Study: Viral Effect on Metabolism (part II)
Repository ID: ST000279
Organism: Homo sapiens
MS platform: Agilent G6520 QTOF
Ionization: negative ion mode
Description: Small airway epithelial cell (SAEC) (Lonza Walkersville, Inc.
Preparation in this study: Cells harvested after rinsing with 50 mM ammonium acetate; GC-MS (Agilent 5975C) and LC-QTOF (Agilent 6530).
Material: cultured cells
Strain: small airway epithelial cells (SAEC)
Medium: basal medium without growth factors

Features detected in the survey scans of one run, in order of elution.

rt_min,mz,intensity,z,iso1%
8.65,448.258,1.0e3,-,-
8.65,186.973,8.8e2,-,-
8.65,347.086,8.3e2,-,-
8.67,345.088,1.6e3,-,-
8.67,327.015,1.4e3,-,-
8.67,316.065,9.5e2,-,-
8.67,133.000,8.6e2,-,-
8.68,248.046,1.7e3,-,-
8.68,365.261,1.5e3,-,-
8.68,136.939,1.1e3,-,-
8.68,307.007,9.4e2,-,-
8.70,305.024,1.0e3,-,-
8.73,261.054,2.0e3,-,-
8.73,217.024,1.9e3,-,-
8.73,208.934,1.2e3,-,-
8.73,241.072,1.1e3,-,-
8.75,339.032,1.7e3,-,-
8.75,134.896,1.0e3,-,-
8.75,289.066,9.6e2,-,-
8.77,265.026,1.5e3,-,-
8.77,263.049,1.3e3,-,-
8.78,250.038,9.9e2,-,-
8.80,706.993,9.4e2,-,-
8.80,352.856,8.9e2,-,-
8.82,209.001,9.2e2,-,-
8.82,194.057,8.7e2,-,-
8.83,244.987,7.8e2,-,-
8.85,287.013,1.9e3,-,-
8.85,119.135,1.2e3,-,-
8.87,286.911,8.0e2,-,-
8.88,263.044,1.3e3,-,-
8.88,183.006,9.9e2,-,-
8.90,220.063,9.8e2,-,-
8.90,318.150,8.1e2,-,-
8.92,269.043,8.4e2,-,-
8.92,273.099,7.9e2,-,-
8.95,205.053,1.3e3,-,-
8.95,156.954,8.6e2,-,-
8.95,185.154,8.3e2,-,-
8.95,212.074,8.0e2,-,-
8.95,305.029,7.9e2,-,-
8.98,269.248,9.5e2,-,-
9.00,234.047,9.6e2,-,-
9.03,194.934,1.2e3,-,-
9.03,196.991,1.0e3,-,-
9.03,291.103,8.8e2,-,-
9.05,173.958,1.2e3,-,-
9.05,262.071,1.0e3,-,-
9.07,275.105,1.4e3,-,-
9.07,407.278,1.1e3,-,-
9.07,419.240,1.1e3,-,-
9.07,691.976,9.3e2,-,-
9.08,186.113,1.2e3,-,-
9.10,132.997,9.8e2,-,-
9.10,114.927,8.4e2,-,-
9.10,146.988,8.1e2,-,-
9.12,289.073,1.0e3,-,-
9.12,220.067,1.0e3,-,-
9.12,341.028,9.1e2,-,-
9.13,257.044,1.1e3,-,-
9.13,254.139,8.0e2,-,-
9.15,334.144,8.6e2,-,-
9.17,241.071,1.2e3,-,-
9.20,286.105,1.5e3,-,-
9.20,263.048,1.2e3,-,-
9.20,217.022,1.0e3,-,-
9.20,186.972,9.4e2,-,-
9.20,194.059,8.1e2,-,-
9.20,347.009,7.9e2,-,-
9.22,269.246,1.2e3,-,-
9.23,347.088,8.1e2,-,-
9.25,594.962,1.4e3,-,-
9.25,215.036,1.1e3,-,-
9.25,276.055,8.9e2,-,-
9.27,165.020,1.3e3,-,-
9.27,262.073,9.1e2,-,-
9.27,155.947,7.9e2,-,-
9.32,248.047,1.3e3,-,-
9.32,447.276,9.6e2,-,-
9.32,217.010,9.3e2,-,-
9.33,156.986,8.7e2,-,-
9.35,344.990,1.1e3,-,-
9.37,137.033,8.4e2,-,-
9.38,244.984,8.9e2,-,-
9.40,473.284,8.1e2,-,-
9.42,244.989,8.7e2,-,-
9.43,432.267,9.6e2,-,-
9.43,287.101,9.0e2,-,-
9.47,258.919,1.0e3,-,-
9.47,262.070,9.5e2,-,-
9.47,265.147,9.3e2,-,-
9.47,234.049,8.7e2,-,-
9.47,341.030,8.7e2,-,-
9.47,156.989,8.1e2,-,-
9.48,407.276,1.2e3,-,-
9.50,248.050,1.1e3,-,-
9.50,418.252,9.6e2,-,-
9.50,265.026,8.5e2,-,-
9.50,178.971,8.3e2,-,-
9.52,388.811,9.5e2,-,-
9.52,351.097,8.2e2,-,-
9.53,291.100,1.3e3,-,-
9.53,351.093,9.8e2,-,-
9.55,394.975,1.6e3,-,-
9.55,205.056,9.8e2,-,-
9.57,269.249,9.4e2,-,-
9.57,365.108,9.1e2,-,-
9.57,144.992,7.9e2,-,-
9.58,680.958,8.3e2,-,-
9.62,253.071,2.1e3,-,-
9.62,262.073,1.2e3,-,-
9.62,156.952,1.2e3,-,-
9.62,461.291,8.7e2,-,-
9.62,316.063,8.3e2,-,-
9.63,344.982,1.1e3,-,-
9.63,341.028,8.9e2,-,-
9.67,225.080,1.7e3,-,-
9.67,414.253,1.4e3,-,-
9.67,345.086,1.2e3,-,-
9.68,232.998,1.3e3,-,-
9.70,318.149,8.2e2,-,-
9.73,132.996,9.7e2,-,-
9.75,1030.012,1.9e3,1,31
9.75,327.017,1.1e3,-,-
9.75,780.027,1.1e3,-,-
9.75,473.283,8.3e2,-,-
9.77,136.937,2.0e3,-,-
9.77,276.048,9.2e2,-,-
9.78,459.067,1.5e3,1,28
9.80,345.090,1.4e3,-,-
9.80,128.035,1.1e3,-,-
9.80,780.022,9.8e2,-,-
9.82,432.262,1.1e3,-,-
9.82,183.008,8.9e2,-,-
9.82,344.989,8.6e2,-,-
9.83,276.051,9.6e2,-,-
9.85,211.066,9.1e2,-,-
9.85,234.046,8.2e2,-,-
9.87,263.039,1.2e3,-,-
9.87,262.074,9.8e2,-,-
9.87,269.249,8.3e2,-,-
9.87,156.988,8.1e2,-,-
9.88,137.035,1.2e3,-,-
9.88,334.139,9.2e2,-,-
9.88,239.055,9.0e2,-,-
9.88,196.991,8.6e2,-,-
9.90,608.381,9.0e2,-,-
9.90,347.012,8.5e2,-,-
9.90,630.959,8.5e2,-,-
9.92,263.104,8.2e2,-,-
9.93,253.073,2.0e3,1,21
9.93,194.985,1.2e3,-,-
9.95,253.071,1.9e3,-,-
9.95,386.817,9.1e2,-,-
9.95,388.135,8.6e2,-,-
9.95,448.262,8.2e2,-,-
9.97,473.283,9.4e2,-,-
9.97,352.034,8.4e2,-,-
9.97,271.015,8.3e2,-,-
10.02,211.064,1.5e3,-,-
10.02,132.936,1.1e3,-,-
10.02,582.365,8.8e2,-,-
10.02,755.454,8.5e2,-,-
10.03,61.989,2.0e3,-,-
10.03,394.975,1.3e3,-,-
10.07,780.027,1.1e3,-,-
10.08,209.068,2.1e3,-,-
10.08,205.053,1.3e3,-,-
10.08,327.013,1.0e3,-,-
10.08,262.075,9.7e2,-,-
10.10,605.998,1.1e3,-,-
10.10,318.146,9.6e2,-,-
10.10,334.144,8.0e2,-,-
10.12,327.019,8.5e2,-,-
10.13,165.022,1.1e3,-,-
10.15,174.956,9.7e2,-,-
10.17,234.049,1.0e3,-,-
10.18,380.975,1.5e3,-,-
10.18,294.903,1.2e3,-,-
10.18,263.043,9.6e2,-,-
10.20,475.294,8.4e2,-,-
10.20,755.458,8.0e2,-,-
10.22,258.920,8.8e2,-,-
10.25,881.023,1.2e3,-,-
10.25,291.102,9.0e2,-,-
10.27,205.055,1.1e3,-,-
10.27,220.888,8.3e2,-,-
10.28,694.956,8.8e2,-,-
10.30,881.017,1.0e3,-,-
10.32,286.104,8.9e2,-,-
10.32,194.057,8.5e2,-,-
10.33,289.073,1.4e3,-,-
10.33,198.964,1.3e3,-,-
10.33,194.983,1.1e3,-,-
10.35,101.024,1.9e3,-,-
10.35,304.165,8.6e2,-,-
10.38,473.283,1.1e3,-,-
10.38,580.957,8.6e2,-,-
10.40,447.271,1.3e3,-,-
10.40,275.104,1.2e3,-,-
10.40,183.010,8.3e2,-,-
10.42,339.028,1.5e3,-,-
10.42,286.100,9.0e2,-,-
10.42,291.100,9.0e2,-,-
10.43,430.973,1.4e3,-,-
10.43,269.246,9.7e2,-,-
10.45,156.989,9.6e2,-,-
10.47,135.030,1.6e3,-,-
10.47,215.036,1.3e3,-,-
10.47,344.985,1.1e3,-,-
10.48,263.044,1.1e3,-,-
10.52,205.051,1.2e3,-,-
10.52,258.923,9.0e2,-,-
10.53,212.958,1.3e3,-,-
10.53,365.261,1.1e3,-,-
10.53,220.064,1.0e3,-,-
10.53,459.308,9.8e2,-,-
10.53,434.289,8.7e2,-,-
10.53,388.815,8.1e2,-,-
10.55,176.929,1.0e3,-,-
10.55,217.004,7.9e2,-,-
10.57,286.102,1.2e3,-,-
10.57,248.055,1.2e3,-,-
10.57,194.980,9.0e2,-,-
10.57,449.281,7.9e2,-,-
10.60,291.093,1.3e3,-,-
10.62,146.984,1.1e3,-,-
10.62,390.250,9.8e2,-,-
10.62,325.189,7.9e2,-,-
10.63,380.974,1.3e3,-,-
10.63,177.983,8.8e2,-,-
10.65,339.028,1.2e3,-,-
10.65,180.949,1.1e3,-,-
10.65,119.976,9.3e2,-,-
10.65,263.051,9.1e2,-,-
10.65,365.254,9.0e2,-,-
10.65,515.288,8.4e2,-,-
10.67,253.071,1.3e3,-,-
10.67,414.251,9.1e2,-,-
10.67,487.278,8.1e2,-,-
10.68,234.048,9.7e2,-,-
10.68,582.369,8.3e2,-,-
10.70,289.076,1.5e3,1,29
10.72,278.931,1.3e3,-,-
10.72,146.982,9.2e2,-,-
10.72,327.012,8.8e2,-,-
10.72,234.999,8.0e2,-,-
10.73,201.023,8.4e2,-,-
10.75,530.964,8.2e2,-,-
10.77,459.307,9.5e2,-,-
10.77,344.990,8.6e2,-,-
10.77,494.291,7.9e2,-,-
10.78,242.952,1.5e3,-,-
10.78,217.003,8.6e2,-,-
10.78,196.992,8.2e2,-,-
10.80,337.234,1.5e3,-,-
10.80,205.050,9.8e2,-,-
10.82,223.043,1.8e3,-,-
10.82,277.011,1.6e3,-,-
10.82,388.812,8.3e2,-,-
10.82,261.126,7.9e2,-,-
10.83,384.893,1.1e3,-,-
10.83,174.953,9.0e2,-,-
10.85,220.065,9.8e2,-,-
10.87,448.264,9.2e2,-,-
10.87,1062.019,7.9e2,-,-
10.88,204.964,1.9e3,-,-
10.88,339.024,1.3e3,-,-
10.88,470.254,1.0e3,-,-
10.90,289.074,1.8e3,-,-
10.90,278.929,1.5e3,-,-
10.92,310.928,1.4e3,-,-
10.92,345.086,9.9e2,-,-
10.92,376.963,9.4e2,-,-
10.92,291.102,9.2e2,-,-
10.92,384.885,8.6e2,-,-
10.92,262.074,8.4e2,-,-
10.93,440.859,1.6e3,-,-
10.95,305.025,9.7e2,-,-
10.97,318.921,1.0e3,-,-
10.97,258.922,9.5e2,-,-
10.97,466.955,8.7e2,-,-
10.97,388.818,8.2e2,-,-
11.00,189.943,1.2e3,-,-
11.03,99.005,1.3e3,-,-
11.03,447.275,1.2e3,-,-
11.03,222.926,9.6e2,-,-
11.03,530.964,9.3e2,-,-
11.03,328.983,9.2e2,-,-
11.03,463.293,8.3e2,-,-
11.05,196.993,1.2e3,-,-
11.05,459.310,9.1e2,-,-
11.07,360.991,1.5e3,-,-
11.07,286.970,9.6e2,-,-
11.07,344.987,9.2e2,-,-
11.07,594.961,9.0e2,-,-
11.07,663.351,8.7e2,-,-
11.08,275.104,1.0e3,-,-
11.08,612.794,9.0e2,-,-
11.10,339.028,1.2e3,-,-
11.12,271.080,1.1e3,-,-
11.12,706.993,9.0e2,-,-
11.13,223.036,1.4e3,-,-
11.13,234.047,8.7e2,-,-
11.13,414.250,8.0e2,-,-
11.15,447.268,1.4e3,-,-
11.15,375.008,9.2e2,-,-
11.15,489.293,9.0e2,-,-
11.15,177.983,8.1e2,-,-
11.17,440.859,2.0e3,-,-
11.17,444.970,9.6e2,-,-
11.17,225.079,8.6e2,-,-
11.17,472.253,7.8e2,-,-
11.18,286.897,1.3e3,-,-
11.18,176.930,8.3e2,-,-
11.18,248.894,8.0e2,-,-
11.18,513.279,7.9e2,-,-
11.20,456.833,1.4e3,-,-
11.20,138.019,8.6e2,-,-
11.22,506.830,1.5e3,-,-
11.22,337.235,1.3e3,-,-
11.22,194.984,1.1e3,-,-
11.22,217.004,8.8e2,-,-
11.22,448.260,8.2e2,-,-
11.23,286.900,1.3e3,-,-
11.23,248.055,1.1e3,-,-
11.23,232.922,1.0e3,-,-
11.23,375.003,9.7e2,-,-
11.23,384.890,8.9e2,-,-
11.25,253.216,1.2e3,-,-
11.25,165.021,1.1e3,-,-
11.25,291.099,1.0e3,-,-
11.27,253.070,9.3e2,-,-
11.27,232.926,9.2e2,-,-
11.27,418.250,8.7e2,-,-
11.27,195.045,8.6e2,-,-
11.27,511.311,7.9e2,-,-
11.28,270.941,2.0e3,-,-
11.28,254.960,1.3e3,-,-
11.28,480.969,1.3e3,-,-
11.28,297.078,1.1e3,-,-
11.30,382.974,8.6e2,-,-
11.32,248.049,1.1e3,-,-
11.32,365.260,1.1e3,-,-
11.32,522.805,8.8e2,-,-
11.33,354.855,1.3e3,-,-
11.33,220.891,8.2e2,-,-
11.35,345.089,1.1e3,-,-
11.35,275.219,1.1e3,-,-
11.37,274.056,1.5e3,-,-
11.37,515.292,1.0e3,-,-
11.37,261.058,9.9e2,-,-
11.38,297.075,1.0e3,-,-
11.38,392.857,9.5e2,-,-
11.38,295.906,8.0e2,-,-
11.40,212.953,1.0e3,-,-
11.40,361.191,9.2e2,-,-
11.40,388.814,8.3e2,-,-
11.43,473.283,1.5e3,-,-
11.43,305.023,8.8e2,-,-
11.45,277.010,1.4e3,-,-
11.47,286.900,1.4e3,-,-
11.47,434.293,1.1e3,-,-
11.47,286.971,9.5e2,-,-
11.47,497.278,9.4e2,-,-
11.47,489.285,9.0e2,-,-
11.48,195.042,8.0e2,-,-
11.50,205.052,1.2e3,-,-
11.50,386.818,8.4e2,-,-
11.55,220.062,8.7e2,-,-
11.55,178.983,7.9e2,-,-
11.57,276.047,8.8e2,-,-
11.57,189.057,8.7e2,-,-
11.62,94.981,1.4e3,-,-
11.62,390.251,1.3e3,-,-
11.62,448.262,1.0e3,-,-
11.62,262.073,9.9e2,-,-
11.62,609.351,9.4e2,1,42
11.62,248.052,9.2e2,-,-
11.62,522.803,8.3e2,-,-
11.63,337.233,1.2e3,-,-
11.65,473.286,1.5e3,-,-
11.65,199.170,1.1e3,-,-
11.67,173.957,1.1e3,-,-
11.67,365.249,9.4e2,-,-
11.67,418.253,8.5e2,-,-
11.70,165.019,1.7e3,-,-
11.70,253.067,9.5e2,-,-
11.70,176.928,9.4e2,-,-
11.70,351.092,8.3e2,-,-
11.72,427.128,1.6e3,-,-
11.72,339.028,1.2e3,-,-
11.72,472.254,9.0e2,-,-
11.73,447.275,1.5e3,-,-
11.73,248.049,1.0e3,-,-
11.75,215.034,9.0e2,-,-
11.75,244.982,7.9e2,-,-
11.77,330.984,1.3e3,-,-
11.77,220.065,1.1e3,-,-
11.78,235.181,1.6e3,-,-
